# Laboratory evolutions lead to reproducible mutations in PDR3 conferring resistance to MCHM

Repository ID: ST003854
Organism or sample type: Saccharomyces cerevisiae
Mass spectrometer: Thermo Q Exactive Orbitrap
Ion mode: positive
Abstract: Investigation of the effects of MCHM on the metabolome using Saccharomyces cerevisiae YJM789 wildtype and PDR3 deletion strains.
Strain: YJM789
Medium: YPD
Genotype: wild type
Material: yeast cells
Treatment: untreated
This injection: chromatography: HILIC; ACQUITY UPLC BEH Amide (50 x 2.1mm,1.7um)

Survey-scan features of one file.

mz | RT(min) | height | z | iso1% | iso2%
206.477 | 3.01 | 3.0e5 | - | - | -
295.151 | 3.01 | 3.0e5 | - | - | -
474.701 | 3.01 | 2.9e5 | - | - | -
200.992 | 3.01 | 2.7e5 | - | - | -
57.046 | 3.01 | 1.7e5 | - | - | -
329.918 | 3.01 | 1.4e5 | - | - | -
63.045 | 3.01 | 1.3e5 | - | - | -
500.912 | 3.02 | 1.8e6 | 3 | 69 | -
138.495 | 3.02 | 1.6e6 | - | - | -
90.527 | 3.02 | 1.4e6 | - | - | -
330.775 | 3.02 | 6.2e5 | - | - | -
546.240 | 3.02 | 3.2e5 | - | - | -
209.946 | 3.02 | 2.6e5 | - | - | -
184.990 | 3.02 | 1.7e5 | - | - | -
87.005 | 3.02 | 1.5e5 | - | - | -
242.983 | 3.02 | 1.3e5 | - | - | -
256.645 | 3.03 | 8.3e5 | - | - | -
605.218 | 3.03 | 4.7e5 | 3 | 90 | -
454.415 | 3.03 | 3.5e5 | - | - | -
243.027 | 3.03 | 1.5e5 | - | - | -
549.247 | 3.05 | 1.2e6 | 3 | 82 | -
133.033 | 3.05 | 1.0e6 | - | - | -
254.818 | 3.05 | 4.3e5 | - | - | -
130.098 | 3.05 | 2.4e5 | - | - | -
253.963 | 3.05 | 1.5e5 | - | - | -
103.132 | 3.05 | 1.5e5 | - | - | -
157.080 | 3.05 | 1.1e5 | - | - | -
405.727 | 3.06 | 1.5e6 | 2 | 43 | -
331.190 | 3.06 | 2.1e5 | - | - | -
261.037 | 3.06 | 1.8e5 | - | - | -
268.176 | 3.06 | 1.5e5 | - | - | -
189.124 | 3.06 | 1.2e5 | - | - | -
145.170 | 3.06 | 1.1e5 | - | - | -
395.855 | 3.07 | 1.2e6 | 3 | 54 | -
593.279 | 3.07 | 3.4e5 | - | - | -
256.176 | 3.07 | 1.5e5 | - | - | -
278.197 | 3.07 | 1.4e5 | - | - | -
129.103 | 3.07 | 1.3e5 | - | - | -
491.547 | 3.09 | 1.4e6 | 3 | 66 | -
134.032 | 3.09 | 4.3e5 | - | - | -
249.458 | 3.09 | 3.7e5 | - | - | -
112.519 | 3.10 | 2.6e6 | - | - | -
91.007 | 3.10 | 2.4e6 | - | - | -
140.996 | 3.10 | 2.0e6 | - | - | -
198.018 | 3.10 | 2.0e6 | - | - | -
132.032 | 3.10 | 1.7e6 | - | - | -
100.511 | 3.10 | 1.6e6 | - | - | -
69.994 | 3.10 | 1.5e6 | - | - | -
157.989 | 3.10 | 1.5e6 | - | - | -
91.009 | 3.10 | 1.4e6 | - | - | -
236.957 | 3.10 | 1.4e6 | - | - | -
207.018 | 3.10 | 1.1e6 | - | - | -
113.519 | 3.10 | 1.0e6 | - | - | -
410.522 | 3.10 | 1.0e6 | - | - | -
199.016 | 3.10 | 9.8e5 | - | - | -
73.532 | 3.10 | 9.5e5 | - | - | -
160.984 | 3.10 | 9.0e5 | - | - | -
200.013 | 3.10 | 8.1e5 | - | - | -
142.991 | 3.10 | 8.1e5 | - | - | -
501.577 | 3.10 | 8.0e5 | 3 | 81 | -
152.047 | 3.10 | 7.8e5 | - | - | -
227.010 | 3.10 | 7.3e5 | - | - | -
98.962 | 3.10 | 6.9e5 | - | - | -
145.955 | 3.10 | 6.2e5 | - | - | -
277.974 | 3.10 | 6.0e5 | - | - | -
143.981 | 3.10 | 5.6e5 | - | - | -
238.953 | 3.10 | 5.1e5 | - | - | -
334.911 | 3.10 | 5.1e5 | - | - | -
154.501 | 3.10 | 4.9e5 | - | - | -
92.006 | 3.10 | 3.9e5 | - | - | -
289.889 | 3.10 | 3.8e5 | - | - | -
266.968 | 3.10 | 3.4e5 | - | - | -
139.496 | 3.10 | 3.4e5 | - | - | -
236.948 | 3.10 | 3.1e5 | - | - | -
169.484 | 3.10 | 3.0e5 | - | - | -
279.970 | 3.10 | 3.0e5 | - | - | -
331.914 | 3.10 | 2.9e5 | - | - | -
92.005 | 3.10 | 2.7e5 | - | - | -
175.014 | 3.10 | 2.6e5 | - | - | -
215.984 | 3.10 | 2.5e5 | - | - | -
306.892 | 3.10 | 2.3e5 | - | - | -
118.029 | 3.10 | 2.3e5 | - | - | -
118.123 | 3.10 | 2.1e5 | - | - | -
188.979 | 3.11 | 1.9e6 | - | - | -
115.964 | 3.11 | 1.8e6 | - | - | -
98.014 | 3.11 | 1.6e6 | - | - | -
143.959 | 3.11 | 1.5e6 | - | - | -
182.022 | 3.11 | 1.2e6 | - | - | -
92.504 | 3.11 | 1.1e6 | - | - | -
121.024 | 3.11 | 1.1e6 | - | - | -
117.960 | 3.11 | 6.7e5 | - | - | -
70.992 | 3.11 | 6.3e5 | - | - | -
230.006 | 3.11 | 4.8e5 | - | - | -
120.524 | 3.11 | 4.8e5 | - | - | -
302.921 | 3.11 | 4.8e5 | - | - | -
332.911 | 3.11 | 4.4e5 | - | - | -
184.018 | 3.11 | 4.3e5 | - | - | -
203.992 | 3.11 | 4.3e5 | - | - | -
187.981 | 3.11 | 4.2e5 | - | - | -
209.013 | 3.11 | 3.9e5 | - | - | -
207.477 | 3.11 | 3.7e5 | - | - | -
171.978 | 3.11 | 3.0e5 | - | - | -
125.973 | 3.11 | 2.3e5 | - | - | -
153.045 | 3.11 | 2.1e5 | - | - | -
65.020 | 3.11 | 2.1e5 | - | - | -
265.195 | 3.11 | 2.0e5 | - | - | -
110.024 | 3.13 | 2.1e6 | - | - | -
153.994 | 3.13 | 1.7e6 | - | - | -
90.009 | 3.13 | 1.5e6 | - | - | -
257.465 | 3.13 | 7.1e5 | 3 | 57 | -
264.967 | 3.13 | 6.1e5 | - | - | -
262.153 | 3.13 | 4.3e5 | - | - | -
119.025 | 3.13 | 3.3e5 | - | - | -
223.015 | 3.13 | 3.2e5 | - | - | -
195.020 | 3.13 | 3.2e5 | - | - | -
199.996 | 3.13 | 3.1e5 | - | - | -
234.132 | 3.13 | 2.4e5 | - | - | -
385.693 | 3.13 | 2.4e5 | - | - | -
199.976 | 3.13 | 2.1e5 | - | - | -
152.995 | 3.14 | 2.5e6 | 1 | 7 | -
68.994 | 3.14 | 2.2e6 | - | - | -
328.916 | 3.14 | 1.9e6 | 1 | 16 | 62
99.014 | 3.14 | 1.6e6 | - | - | -
89.009 | 3.14 | 1.6e6 | - | - | -
138.996 | 3.14 | 1.5e6 | - | - | -
88.510 | 3.14 | 1.5e6 | - | - | -
77.999 | 3.14 | 8.6e5 | - | - | -
83.059 | 3.14 | 6.6e5 | - | - | -
287.889 | 3.14 | 6.5e5 | - | - | -
115.059 | 3.14 | 6.3e5 | - | - | -
129.959 | 3.14 | 6.1e5 | - | - | -
172.957 | 3.14 | 5.9e5 | - | - | -
130.035 | 3.14 | 5.8e5 | - | - | -
471.904 | 3.14 | 4.2e5 | - | - | -
170.985 | 3.14 | 4.1e5 | - | - | -
496.879 | 3.14 | 3.9e5 | - | - | -
157.006 | 3.14 | 3.6e5 | - | - | -
140.962 | 3.14 | 3.6e5 | - | - | -
197.021 | 3.14 | 3.4e5 | - | - | -
110.027 | 3.14 | 3.3e5 | - | - | -
160.965 | 3.14 | 3.2e5 | - | - | -
327.919 | 3.14 | 3.1e5 | - | - | -
139.963 | 3.14 | 3.1e5 | - | - | -
168.484 | 3.14 | 3.0e5 | - | - | -
282.911 | 3.14 | 2.8e5 | - | - | -
326.920 | 3.14 | 2.8e5 | - | - | -
276.897 | 3.14 | 2.7e5 | - | - | -
174.954 | 3.14 | 2.2e5 | - | - | -
299.913 | 3.14 | 2.1e5 | - | - | -
128.951 | 3.14 | 1.9e5 | - | - | -
200.996 | 3.14 | 1.9e5 | - | - | -
97.040 | 3.14 | 1.8e5 | - | - | -
243.102 | 3.14 | 1.8e5 | - | - | -
251.192 | 3.14 | 1.8e5 | - | - | -
152.036 | 3.15 | 1.6e6 | - | - | -
110.017 | 3.15 | 1.6e6 | - | - | -
170.041 | 3.15 | 1.5e6 | - | - | -
108.016 | 3.15 | 1.3e6 | - | - | -
115.558 | 3.15 | 1.2e6 | - | - | -
296.966 | 3.15 | 1.1e6 | - | - | -
95.546 | 3.15 | 9.9e5 | - | - | -
110.009 | 3.15 | 9.8e5 | - | - | -
124.042 | 3.15 | 9.2e5 | - | - | -
115.060 | 3.15 | 7.5e5 | - | - | -
74.531 | 3.15 | 7.3e5 | - | - | -
141.051 | 3.15 | 7.3e5 | - | - | -
74.033 | 3.15 | 6.3e5 | - | - | -
103.051 | 3.15 | 5.7e5 | - | - | -
169.046 | 3.15 | 5.7e5 | - | - | -
147.072 | 3.15 | 5.7e5 | - | - | -
82.014 | 3.15 | 5.6e5 | - | - | -
104.547 | 3.15 | 5.2e5 | - | - | -
53.019 | 3.15 | 5.1e5 | - | - | -
122.521 | 3.15 | 5.0e5 | - | - | -
83.537 | 3.15 | 4.4e5 | - | - | -
203.007 | 3.15 | 4.4e5 | - | - | -
74.034 | 3.15 | 4.2e5 | - | - | -
92.041 | 3.15 | 3.9e5 | - | - | -
110.037 | 3.15 | 3.9e5 | - | - | -
255.939 | 3.15 | 3.9e5 | - | - | -
112.967 | 3.15 | 3.8e5 | - | - | -
137.526 | 3.15 | 3.7e5 | - | - | -
304.892 | 3.15 | 3.2e5 | - | - | -
159.969 | 3.15 | 3.2e5 | - | - | -
83.036 | 3.15 | 2.6e5 | - | - | -
188.458 | 3.15 | 2.0e5 | - | - | -
380.887 | 3.15 | 1.8e5 | - | - | -
173.996 | 3.15 | 1.5e5 | - | - | -
169.978 | 3.17 | 1.9e6 | - | - | -
415.854 | 3.17 | 1.6e6 | 3 | 52 | -
555.595 | 3.17 | 8.1e5 | 3 | 98 | -
243.018 | 3.17 | 5.6e5 | - | - | -
153.501 | 3.17 | 5.6e5 | - | - | -
549.247 | 3.17 | 4.8e5 | - | - | -
99.013 | 3.17 | 4.7e5 | - | - | -
97.969 | 3.17 | 4.6e5 | - | - | -
104.049 | 3.17 | 4.4e5 | - | - | -
237.020 | 3.17 | 4.0e5 | - | - | -
222.017 | 3.17 | 3.7e5 | - | - | -
247.944 | 3.17 | 2.8e5 | - | - | -
